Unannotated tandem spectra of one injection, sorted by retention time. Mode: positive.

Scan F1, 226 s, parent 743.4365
MZ        height
===================
89.059    90
111.044   13
133.085   100
134.092   13
158.115   13
175.097   12
177.112   62
221.133   11
239.146   14
415.263   13
437.233   14
732.415   40
732.910   26
733.426   18
740.401   37
740.919   87
741.422   43
741.930   30

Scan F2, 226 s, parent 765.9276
MZ        height
===================
87.043    11
89.060    52
133.086   38
177.114   24
221.138   9
283.175   13
349.178   11
437.238   14
481.263   18
525.294   10
754.422   35
754.928   33
755.430   20
762.412   27
762.936   38
763.443   37
763.943   37
765.921   100

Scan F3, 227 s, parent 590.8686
MZ        height
===================
87.042    12
89.060    100
124.079   10
133.084   99
161.118   11
177.112   93
199.123   35
210.116   19
219.121   11
221.138   40
232.132   12
243.151   15
252.176   10
254.147   11
265.166   17
309.187   12
589.311   51
590.867   25

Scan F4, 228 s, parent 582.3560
MZ        height
===================
89.060    100
102.068   13
111.074   11
131.069   11
133.086   97
134.088   17
155.097   16
177.109   55
193.049   29
199.132   29
221.140   29
265.166   13
277.095   9
561.962   9
563.266   10
569.313   9
575.850   9
579.824   13

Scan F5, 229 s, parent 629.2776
MZ        height
===================
128.116   2
133.085   3
137.060   2
193.046   2
237.080   2
238.070   2
392.126   2
463.258   2
527.256   3
591.278   3
604.822   2
609.307   2
609.335   3
625.893   2
626.350   89
626.853   49
627.353   30
629.278   100

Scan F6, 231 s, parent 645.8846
MZ        height
===================
89.059    84
124.081   17
133.085   80
144.075   16
177.113   55
188.104   14
210.118   19
221.139   23
634.898   34
635.394   27
637.370   29
637.884   35
638.369   15
643.255   17
643.402   32
643.911   21
644.336   13
645.888   100

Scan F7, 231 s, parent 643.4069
MZ        height
===================
87.042    30
89.060    100
133.085   94
155.097   18
166.090   17
177.113   40
188.102   35
210.120   17
221.139   22
230.153   15
232.131   19
634.892   84
635.394   37
635.900   16
637.368   60
637.876   31
640.999   16
643.411   68

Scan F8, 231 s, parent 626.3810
MZ        height
===================
89.059    18
124.079   4
133.085   24
155.100   8
175.099   4
177.113   19
199.125   11
221.139   9
243.152   6
245.938   5
246.919   4
265.165   6
331.957   5
541.018   5
622.028   4
623.032   100
624.034   28
624.375   5

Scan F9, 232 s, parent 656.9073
MZ        height
===================
87.042    12
89.059    81
133.086   100
144.075   14
166.092   28
175.096   21
177.110   59
178.118   14
221.140   30
232.130   13
243.155   13
252.166   16
295.690   19
353.209   14
653.896   12
654.367   24
655.352   88
656.911   42

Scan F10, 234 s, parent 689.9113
MZ        height
===================
80.055    12
89.059    57
133.085   47
144.077   19
161.117   9
166.090   16
177.111   46
221.136   18
237.072   11
678.921   33
679.431   22
681.399   17
681.926   10
682.395   11
687.431   72
687.933   37
688.295   9
689.908   100

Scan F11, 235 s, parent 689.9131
MZ        height
===================
89.059    100
117.086   25
124.083   26
133.084   80
166.088   19
177.113   74
188.102   19
221.139   42
232.128   13
243.146   14
265.166   20
287.182   13
678.918   26
686.911   13
687.299   16
687.436   32
687.932   31
689.913   48

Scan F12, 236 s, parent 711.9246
MZ        height
===================
87.045    16
89.059    69
124.079   21
133.085   80
155.101   16
177.112   34
193.048   47
194.059   19
221.143   24
237.083   15
265.169   17
695.352   21
700.926   29
703.411   28
703.909   21
709.447   46
709.951   42
711.929   100

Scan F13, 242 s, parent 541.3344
MZ        height
===================
80.054    11
87.042    13
89.058    100
124.080   8
133.086   87
144.076   11
146.094   8
155.097   22
166.090   10
177.112   63
188.104   23
190.121   8
199.127   18
221.138   26
232.136   11
243.153   9
265.159   11
309.191   10

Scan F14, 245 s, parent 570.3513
MZ        height
===================
80.055    9
89.059    84
90.062    9
102.068   13
124.080   25
133.086   100
144.075   8
155.100   21
164.113   8
166.091   27
177.113   61
188.102   9
199.130   19
221.139   31
232.133   22
243.155   9
266.170   8
564.999   8

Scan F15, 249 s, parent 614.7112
MZ        height
===================
89.059    100
117.094   12
124.079   19
133.087   78
144.071   9
155.096   17
175.097   9
177.111   51
188.088   10
219.123   13
243.148   22
263.149   9
284.187   12
287.181   10
297.164   10
344.225   9
480.223   13
576.267   11

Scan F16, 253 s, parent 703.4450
MZ        height
===================
88.073    6
123.080   13
127.078   10
144.104   9
158.117   100
159.119   16
233.154   9
365.231   6
522.339   21
523.348   9
540.359   27
544.357   9
545.334   6
558.365   90
559.369   22
560.365   11
701.416   7
703.453   8

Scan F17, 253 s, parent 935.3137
MZ        height
===================
279.115   6
297.122   21
299.135   6
339.130   10
340.140   8
341.143   6
427.155   9
473.161   9
475.180   11
583.271   7
759.271   7
760.296   7
791.060   6
822.712   5
827.272   6
917.325   12
918.313   16
935.322   100

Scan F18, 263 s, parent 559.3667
MZ        height
===================
89.059    3
98.096    3
116.071   6
116.107   16
123.080   4
158.117   100
159.119   10
176.131   2
233.152   4
522.341   19
523.349   5
540.349   17
541.298   2
541.356   6
559.369   11

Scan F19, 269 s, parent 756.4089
MZ        height
===================
209.103   10
252.132   9
269.131   9
270.129   9
297.122   100
298.127   20
299.134   17
337.083   9
339.130   14
421.183   8
473.156   20
523.235   9
583.255   29
584.263   17
598.315   17
741.271   29
754.404   10
756.416   45

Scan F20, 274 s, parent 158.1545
MZ        height
===================
86.099    9
102.095   10
110.057   8
114.970   11
128.954   7
130.073   6
158.155   100

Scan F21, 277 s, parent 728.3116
MZ        height
===================
116.111   20
123.078   19
158.117   100
193.048   11
193.122   13
307.205   16
369.166   11
377.782   12
385.089   56
429.115   13
469.228   18
538.351   22
547.224   11
572.361   13
574.360   65
698.476   11
725.422   18
728.310   20

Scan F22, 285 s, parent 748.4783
MZ        height
===================
83.047    12
117.100   9
127.074   9
142.953   13
158.118   100
170.047   8
193.051   9
221.138   22
238.926   9
305.178   13
355.151   8
406.168   10
497.145   13
533.318   10
543.948   8
574.939   8
590.382   20
664.048   10

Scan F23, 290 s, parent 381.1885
MZ        height
===================
86.098    2
117.053   2
118.005   2
121.100   10
161.128   6
162.137   3
171.017   3
179.138   2
234.118   3
261.137   3
262.154   4
321.163   8
349.685   2
365.309   3
372.738   3
379.191   3
379.223   2
381.189   100

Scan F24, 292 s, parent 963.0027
MZ        height
===================
129.057   10
137.020   6
199.026   7
281.060   10
299.079   11
331.101   35
391.123   9
415.124   8
425.119   7
427.119   14
445.134   21
446.137   11
489.126   7
507.134   100
508.131   10
509.136   6
525.141   11
963.013   19

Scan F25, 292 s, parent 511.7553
MZ        height
===================
85.030    6
158.999   5
219.019   9
261.026   7
271.063   5
279.033   6
335.015   6
425.095   5
426.107   5
470.365   5
481.089   24
482.079   6
491.247   7
491.743   8
500.245   100
500.748   48
501.243   17
501.753   6

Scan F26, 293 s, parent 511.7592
MZ        height
===================
85.026    7
135.119   8
170.993   6
189.162   8
201.163   6
261.022   7
280.063   14
293.019   8
335.028   11
353.047   6
481.085   26
491.236   18
491.453   10
491.748   12
492.230   10
500.249   100
500.748   44
501.252   13

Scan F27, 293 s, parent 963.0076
MZ        height
===================
253.112   6
299.078   10
331.100   51
332.105   14
377.034   6
379.085   7
415.119   10
416.117   15
427.120   15
428.125   7
445.132   55
479.077   7
489.119   13
507.131   100
508.137   24
517.668   7
525.134   7
963.013   7

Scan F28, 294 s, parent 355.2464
MZ        height
===================
126.026   6
133.099   6
144.103   6
147.117   7
165.041   5
181.127   6
193.143   6
197.078   6
207.132   7
222.141   6
223.115   4
241.088   6
252.902   4
271.125   5
274.832   6
297.186   5
299.106   6
355.248   100

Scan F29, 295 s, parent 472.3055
MZ        height
===================
163.075   5
167.029   5
182.168   7
248.103   6
313.205   5
341.173   5
344.691   8
365.320   5
389.134   6
389.222   8
404.041   4
410.222   4
415.056   4
453.249   7
453.363   4
462.248   4
469.242   11
472.309   100

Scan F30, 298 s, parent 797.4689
MZ        height
===================
133.090   18
141.020   33
159.029   21
161.128   19
177.164   22
203.179   32
217.198   26
244.117   48
339.091   20
405.356   17
423.361   100
424.367   16
441.373   98
599.396   27
600.402   29
617.411   21
635.407   21
797.460   54

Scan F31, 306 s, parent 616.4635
MZ        height
===================
210.919   47
212.915   55
225.927   43
243.939   46
247.935   100
248.917   72
252.936   44
267.941   50
287.949   99
288.928   61
331.953   78
393.966   83
413.977   48
455.982   69
475.996   86
540.010   93
558.024   43
616.468   73

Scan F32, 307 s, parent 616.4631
MZ        height
===================
175.130   52
227.923   47
243.937   57
245.935   69
248.919   97
252.930   54
254.925   63
269.938   78
274.938   45
287.948   48
290.926   84
352.945   47
413.981   66
415.975   48
477.988   57
558.024   86
599.441   100
616.456   58

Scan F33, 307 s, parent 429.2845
MZ        height
===================
115.959   9
133.067   7
134.070   10
135.076   7
231.175   7
241.115   8
321.027   7
327.163   8
354.072   13
362.143   8
366.818   7
369.215   7
373.139   19
377.279   7
391.149   7
392.137   7
406.658   12
429.287   100

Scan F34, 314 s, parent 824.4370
MZ        height
===================
113.063   5
244.119   10
258.081   6
322.182   5
357.144   6
359.076   5
405.221   5
423.207   5
508.292   5
566.340   9
567.332   6
580.275   6
604.334   7
649.205   5
666.350   5
724.418   13
725.421   9
824.442   100

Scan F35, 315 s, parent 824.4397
MZ        height
===================
208.900   5
311.175   6
374.745   5
405.249   5
422.214   8
423.250   6
452.262   19
566.338   23
567.353   5
607.028   5
661.635   7
666.331   5
678.179   5
696.292   5
724.420   20
725.445   10
802.875   8
824.441   100

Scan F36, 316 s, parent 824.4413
MZ        height
===================
141.010   11
184.156   12
222.119   9
245.115   11
336.886   8
366.965   9
393.660   9
395.089   12
423.242   10
554.748   11
567.331   12
666.364   17
687.900   8
725.423   11
790.721   9
822.445   13
822.513   10
824.440   100

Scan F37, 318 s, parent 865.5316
MZ        height
===================
113.057   18
127.075   22
133.084   15
226.110   19
272.151   100
273.146   25
294.134   52
295.132   16
310.132   13
347.185   14
441.241   16
580.307   18
598.323   14
674.432   12
690.407   20
694.382   27
712.380   73
713.392   21

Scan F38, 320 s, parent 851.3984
MZ        height
===================
113.059   2
119.087   8
129.052   3
148.058   3
272.149   13
313.203   2
353.220   2
365.219   2
415.210   8
416.218   7
433.227   2
437.193   100
438.197   21
439.204   5
487.064   2
623.210   3
705.349   4
710.305   4

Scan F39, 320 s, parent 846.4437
MZ        height
===================
98.979    13
119.086   63
127.034   10
135.081   26
143.815   10
177.987   12
220.126   11
272.153   28
281.136   35
415.209   100
416.216   41
417.225   12
432.243   39
437.196   92
438.189   21
731.113   11
763.551   18
777.070   11

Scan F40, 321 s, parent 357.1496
MZ        height
===================
95.086    7
133.097   6
143.052   5
151.098   9
167.049   7
199.077   7
201.119   6
237.059   6
247.242   5
317.214   7
330.997   7
332.192   8
333.193   5
337.237   8
339.189   5
340.363   5
355.232   5
357.147   100

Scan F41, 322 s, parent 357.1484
MZ        height
===================
85.029    7
120.083   8
177.169   5
185.916   9
207.167   9
216.995   8
224.064   5
224.883   6
228.074   7
228.992   7
293.104   8
314.179   6
323.285   12
340.351   5
341.252   7
346.711   7
355.252   21
357.147   100

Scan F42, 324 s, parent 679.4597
MZ        height
===================
139.114   1
177.115   2
254.111   2
255.172   1
300.366   1
306.120   2
335.156   2
336.164   2
351.348   2
357.147   4
387.033   2
408.709   1
414.870   1
552.419   2
635.391   1
677.286   2
677.440   2
679.461   100

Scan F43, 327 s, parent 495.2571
MZ        height
===================
119.091   7
133.101   12
145.102   12
175.147   21
184.078   16
295.183   10
353.238   7
355.208   10
375.222   10
377.198   15
405.159   14
416.237   10
435.242   11
436.238   16
437.220   15
438.220   8
493.229   12
495.261   100

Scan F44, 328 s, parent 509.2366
MZ        height
===================
83.084    6
109.065   7
145.063   8
155.080   6
169.099   5
229.151   10
230.906   6
262.140   9
329.167   7
389.192   13
390.194   6
444.155   6
446.257   7
469.151   6
506.174   6
507.234   9
507.269   6
509.242   100

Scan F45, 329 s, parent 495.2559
MZ        height
===================
175.149   15
184.075   15
203.113   7
235.171   10
295.191   12
315.191   7
355.206   7
375.207   8
376.218   8
377.191   28
405.164   8
415.224   6
435.243   19
436.242   8
437.209   13
461.188   6
493.238   6
495.255   100

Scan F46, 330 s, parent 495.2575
MZ        height
===================
133.101   17
145.105   9
170.047   8
176.150   10
184.077   17
185.095   9
235.170   10
315.194   16
356.214   12
357.147   11
375.217   13
377.191   16
405.156   9
415.226   14
448.186   9
471.176   10
493.242   11
495.255   100

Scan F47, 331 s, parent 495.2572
MZ        height
===================
165.094   6
175.147   14
176.150   9
184.074   8
291.195   8
356.238   6
375.214   14
405.171   9
415.233   6
416.232   6
435.236   14
436.234   6
437.232   9
471.141   12
472.158   6
493.240   22
493.313   8
495.256   100

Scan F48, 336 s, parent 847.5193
MZ        height
===================
113.059   19
272.150   100
273.152   12
289.181   27
294.125   18
309.166   11
312.141   15
438.487   11
580.321   12
632.370   18
650.310   12
655.388   14
672.394   16
676.379   11
679.332   13
694.384   15
702.268   11
830.505   13

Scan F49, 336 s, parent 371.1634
MZ        height
===================
79.054    6
83.051    10
87.058    12
109.100   5
120.925   10
123.046   7
137.927   12
139.012   9
149.106   6
174.961   9
247.932   6
265.166   6
325.277   7
346.201   7
347.202   7
360.670   7
369.393   9
371.162   100

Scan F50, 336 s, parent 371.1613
MZ        height
===================
85.099    8
121.063   5
128.082   12
129.073   9
159.048   8
187.937   5
229.925   7
250.919   7
251.851   5
252.928   7
253.142   5
255.155   7
330.178   6
331.112   10
335.161   6
369.304   6
371.160   100

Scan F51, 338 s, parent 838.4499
MZ        height
===================
87.045    3
168.067   5
253.106   3
280.110   4
371.146   4
423.246   5
504.298   6
505.309   5
545.036   3
601.231   3
611.188   3
662.352   5
680.355   6
681.462   4
733.354   3
761.691   3
834.343   5
838.459   100

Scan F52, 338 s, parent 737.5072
MZ        height
===================
143.087   5
184.072   7
185.073   3
200.156   4
209.131   4
357.217   4
422.225   4
440.211   5
509.265   5
561.311   5
595.763   4
597.319   5
617.154   4
679.280   7
680.117   4
715.035   4
735.423   5
737.497   100

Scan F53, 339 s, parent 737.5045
MZ        height
===================
86.095    2
93.073    3
114.070   3
184.074   7
195.044   2
199.158   3
213.128   2
235.163   2
297.202   2
315.169   2
432.932   2
679.293   4
733.538   2
734.556   3
735.311   2
735.395   4
735.970   3
737.504   100

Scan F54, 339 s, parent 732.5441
MZ        height
===================
89.057    25
117.092   80
155.058   20
177.085   21
184.074   70
189.113   33
197.132   25
229.158   20
291.238   28
358.208   23
359.246   24
371.172   26
450.286   29
525.105   24
663.973   23
666.794   21
715.548   21
732.550   100

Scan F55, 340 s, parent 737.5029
MZ        height
===================
107.066   2
117.090   2
169.101   3
184.074   4
198.144   2
265.163   2
293.191   2
297.180   3
357.200   2
389.191   2
417.287   2
499.266   2
657.305   2
717.306   2
727.889   2
728.429   2
734.562   3
737.505   100

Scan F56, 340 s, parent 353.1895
MZ        height
===================
109.098   6
149.133   9
185.946   6
233.155   6
266.143   9
293.167   23
295.175   5
313.173   6
313.296   5
317.209   9
317.301   5
321.267   6
331.193   10
350.366   5
351.185   10
351.306   6
353.195   100

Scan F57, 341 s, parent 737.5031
MZ        height
===================
183.156   1
229.159   1
233.036   2
287.173   1
358.103   1
359.260   1
371.161   1
496.235   1
499.228   1
509.252   2
543.411   1
560.209   1
617.624   1
699.298   1
733.556   2
734.561   3
735.334   2
737.502   100

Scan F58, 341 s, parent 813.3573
MZ        height
===================
169.098   16
184.079   16
185.077   10
186.169   12
197.140   11
207.989   11
235.116   10
251.179   18
255.135   13
265.162   11
311.197   13
453.224   11
467.199   12
636.281   11
751.358   19
753.321   27
811.362   50
813.352   100

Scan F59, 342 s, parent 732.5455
MZ        height
===================
86.092    14
113.052   13
117.090   25
174.993   14
175.132   24
184.076   14
309.711   14
371.162   19
377.181   14
383.226   15
587.234   13
590.326   15
609.075   15
653.286   16
670.508   14
716.510   18
727.726   14
732.546   100

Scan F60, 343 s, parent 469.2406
MZ        height
===================
88.049    9
105.074   9
147.117   15
151.109   14
198.968   9
211.133   10
229.043   9
283.163   9
331.272   9
347.208   9
349.216   10
410.226   12
452.308   12
466.465   8
467.205   18
467.412   11
467.736   9
469.238   100

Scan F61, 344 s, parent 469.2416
MZ        height
===================
75.064    10
95.086    10
105.076   11
133.104   9
233.115   17
240.081   8
261.075   10
273.171   8
294.148   8
320.189   9
349.197   15
357.085   9
409.220   14
410.218   9
419.182   9
429.198   10
467.209   21
469.242   100

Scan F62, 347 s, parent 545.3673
MZ        height
===================
81.068    6
123.116   6
133.086   9
136.074   8
222.153   10
247.171   9
260.175   6
265.213   7
284.124   7
303.195   7
319.236   7
375.157   7
387.283   6
388.185   7
462.685   9
483.156   9
541.066   12
545.361   100

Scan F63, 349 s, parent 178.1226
MZ        height
===================
87.090    11
119.053   25
178.125   100

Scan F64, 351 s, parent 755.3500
MZ        height
===================
129.075   13
133.102   12
184.073   11
299.133   10
453.261   10
455.247   17
456.355   12
572.281   11
579.305   11
633.316   16
693.340   14
695.318   26
696.350   12
730.448   12
731.326   10
751.359   11
753.367   93
755.345   100

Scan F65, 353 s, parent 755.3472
MZ        height
===================
115.053   16
115.081   14
135.082   11
149.102   11
184.075   11
211.120   13
261.221   13
313.216   14
415.179   11
573.261   11
573.300   12
619.108   12
693.343   17
694.345   16
695.319   26
752.512   13
753.368   100
755.347   76

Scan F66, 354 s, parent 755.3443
MZ        height
===================
100.048   14
146.103   9
173.078   12
253.202   10
313.221   16
314.213   12
341.210   11
453.257   17
455.236   11
467.211   11
563.820   10
572.294   11
576.293   10
633.331   10
693.356   36
695.307   14
753.364   78
755.347   100

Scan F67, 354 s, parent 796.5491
MZ        height
===================
141.024   9
165.091   9
205.149   8
222.142   6
253.108   8
253.147   7
311.194   8
329.070   7
385.170   6
438.208   8
450.754   9
619.381   6
680.322   8
689.054   6
734.722   6
788.375   7
792.961   9
796.555   100

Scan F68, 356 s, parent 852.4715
MZ        height
===================
133.087   3
272.154   2
294.132   7
309.172   2
312.134   2
405.227   3
423.237   3
518.307   5
580.306   3
581.313   2
620.354   2
632.392   2
674.398   2
676.365   5
677.376   2
694.375   7
696.374   2
852.472   100

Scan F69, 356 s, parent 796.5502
MZ        height
===================
117.085   4
119.094   4
131.084   4
213.115   5
277.998   5
288.199   4
379.156   6
385.181   8
436.234   5
465.155   4
473.199   5
615.311   5
617.339   5
625.220   4
756.945   5
778.507   5
792.573   5
796.551   100

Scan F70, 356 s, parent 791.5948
MZ        height
===================
117.088   100
169.102   36
175.131   36
184.071   38
209.135   26
305.200   24
387.249   25
408.306   47
419.183   26
572.840   24
605.555   42
623.856   25
694.475   45
717.421   31
725.021   31
773.561   30
788.112   30
789.386   29

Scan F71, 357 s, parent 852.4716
MZ        height
===================
273.147   3
294.131   10
312.139   2
337.161   2
405.225   2
423.235   3
518.305   3
519.314   1
562.292   1
580.310   6
608.302   1
614.367   1
632.379   1
676.363   2
694.373   9
695.385   2
696.378   1
852.472   100

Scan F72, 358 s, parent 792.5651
MZ        height
===================
89.058    64
131.068   21
133.085   30
175.133   51
177.111   27
417.295   25
427.162   21
448.224   28
605.558   39
606.567   25
633.280   22
693.487   41
694.466   48
716.421   23
746.983   30
783.930   30
790.585   84
792.568   100

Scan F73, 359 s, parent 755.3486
MZ        height
===================
133.104   5
155.083   8
173.140   5
184.073   7
253.193   16
254.201   8
313.220   10
385.180   6
453.263   6
455.245   7
635.300   10
676.361   5
695.331   30
696.329   10
752.394   6
753.377   24
753.498   71
755.348   100

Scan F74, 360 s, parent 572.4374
MZ        height
===================
89.059    22
133.087   21
134.086   6
146.090   6
177.110   12
283.837   7
287.180   6
327.206   7
359.891   5
397.257   5
415.261   22
478.349   5
519.597   5
555.404   36
556.411   10
557.421   8
569.323   9
572.441   100

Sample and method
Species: Homo sapiens
Acquired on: maXis impact HD
Sample: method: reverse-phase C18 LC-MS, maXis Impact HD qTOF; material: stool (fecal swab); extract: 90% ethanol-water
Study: American Gut Phase 1 - Metabolomics
Tags: human, stool, fecal, metabolome
